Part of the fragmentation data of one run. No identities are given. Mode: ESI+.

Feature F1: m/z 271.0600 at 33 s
│ mz │ Int. │
│ 84.9598 │ 100 │
│ 102.9703 │ 5 │
│ 120.9815 │ 3 │
│ 225.0547 │ 3 │
│ 243.0654 │ 13 │
│ 253.0493 │ 9 │
│ 271.0595 │ 91 │

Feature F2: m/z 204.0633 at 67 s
│ mz │ Int. │
│ 84.0449 │ 6 │
│ 84.9602 │ 5 │
│ 96.0440 │ 5 │
│ 118.0651 │ 11 │
│ 126.0550 │ 18 │
│ 138.0552 │ 19 │
│ 139.9822 │ 20 │
│ 144.0802 │ 6 │
│ 161.9188 │ 6 │
│ 169.0854 │ 6 │
│ 204.0636 │ 100 │

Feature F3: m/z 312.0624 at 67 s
│ mz │ Int. │
│ 84.9599 │ 3 │
│ 115.1185 │ 3 │
│ 148.0618 │ 8 │
│ 156.9701 │ 2 │
│ 180.0878 │ 3 │
│ 180.1242 │ 3 │
│ 200.9964 │ 3 │
│ 227.0482 │ 21 │
│ 241.0274 │ 14 │
│ 243.0430 │ 25 │
│ 245.0582 │ 70 │
│ 260.9316 │ 3 │
│ 261.0530 │ 18 │
│ 271.0374 │ 23 │
│ 271.0568 │ 5 │
│ 271.0626 │ 5 │
│ 288.9271 │ 9 │
│ 289.0473 │ 100 │

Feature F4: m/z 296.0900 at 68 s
│ mz │ Int. │
│ 84.9599 │ 100 │
│ 102.9703 │ 17 │
│ 111.0644 │ 2 │
│ 116.8755 │ 2 │
│ 120.9809 │ 3 │
│ 136.0618 │ 2 │
│ 138.9030 │ 2 │
│ 164.0934 │ 31 │
│ 227.0712 │ 11 │
│ 244.8858 │ 2 │
│ 245.0811 │ 38 │
│ 254.9117 │ 2 │
│ 255.0655 │ 4 │
│ 263.0914 │ 24 │
│ 273.0756 │ 78 │
│ 291.0862 │ 54 │

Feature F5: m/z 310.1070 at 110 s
│ mz │ Int. │
│ 84.9599 │ 98 │
│ 102.9704 │ 13 │
│ 120.9807 │ 6 │
│ 158.0597 │ 2 │
│ 223.0761 │ 1 │
│ 241.0864 │ 13 │
│ 259.0965 │ 45 │
│ 269.0812 │ 5 │
│ 277.1069 │ 30 │
│ 287.0912 │ 100 │
│ 305.1016 │ 58 │

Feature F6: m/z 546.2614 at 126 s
│ mz │ Int. │
│ 84.9599 │ 18 │
│ 102.9703 │ 2 │
│ 267.1017 │ 3 │
│ 285.1119 │ 14 │
│ 295.0954 │ 9 │
│ 303.1225 │ 10 │
│ 313.1067 │ 100 │
│ 331.1177 │ 41 │
│ 336.1227 │ 4 │
│ 354.1342 │ 1 │
│ 477.2401 │ 1 │
│ 505.2342 │ 8 │
│ 523.2429 │ 2 │

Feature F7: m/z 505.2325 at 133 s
│ mz │ Int. │
│ 84.9598 │ 30 │
│ 89.0598 │ 1 │
│ 102.9702 │ 4 │
│ 267.1010 │ 4 │
│ 285.1117 │ 23 │
│ 295.0952 │ 10 │
│ 303.1221 │ 13 │
│ 313.1064 │ 100 │
│ 331.1174 │ 32 │
│ 336.1229 │ 3 │
│ 477.2379 │ 2 │
│ 505.2355 │ 2 │

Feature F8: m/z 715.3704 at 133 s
│ mz │ Int. │
│ 84.9598 │ 14 │
│ 102.9703 │ 2 │
│ 267.1016 │ 2 │
│ 285.1118 │ 12 │
│ 295.0954 │ 10 │
│ 303.1223 │ 7 │
│ 313.1065 │ 100 │
│ 331.1175 │ 32 │
│ 336.1230 │ 3 │
│ 477.2386 │ 2 │
│ 505.2334 │ 17 │
│ 523.2448 │ 2 │

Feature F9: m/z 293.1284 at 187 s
│ mz │ Int. │
│ 101.0598 │ 100 │
│ 117.0911 │ 1 │
│ 135.0440 │ 3 │
│ 275.0808 │ 3 │
│ 293.1287 │ 48 │

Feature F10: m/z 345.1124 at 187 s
│ mz │ Int. │
│ 84.9599 │ 4 │
│ 86.0968 │ 5 │
│ 163.0602 │ 5 │
│ 163.0725 │ 37 │
│ 166.9183 │ 3 │
│ 177.0884 │ 35 │
│ 207.0990 │ 16 │
│ 303.1250 │ 6 │
│ 317.1174 │ 100 │
│ 335.1275 │ 60 │
│ 345.1159 │ 14 │

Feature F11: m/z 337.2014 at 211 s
│ mz │ Int. │
│ 87.0439 │ 1 │
│ 237.1023 │ 16 │
│ 279.1488 │ 100 │
│ 319.2268 │ 3 │
│ 337.1990 │ 12 │

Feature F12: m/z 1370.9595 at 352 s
│ mz │ Int. │
│ 327.0772 │ 4 │
│ 383.1408 │ 16 │
│ 439.2033 │ 45 │
│ 495.2658 │ 100 │
│ 551.3284 │ 55 │
│ 607.3912 │ 48 │
│ 663.4540 │ 72 │
│ 708.5120 │ 8 │

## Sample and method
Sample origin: Amycolatopsis
Acquired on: Q-Exactive
Study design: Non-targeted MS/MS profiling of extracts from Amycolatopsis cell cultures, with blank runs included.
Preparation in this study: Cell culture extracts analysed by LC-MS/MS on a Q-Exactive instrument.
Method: Q-Exactive LC-MS/MS
Material: cell culture extract
Dataset: Amycolatopsis Extracts
Tags: Amycolatopsis, LC-MS/MS, extracts
MassIVE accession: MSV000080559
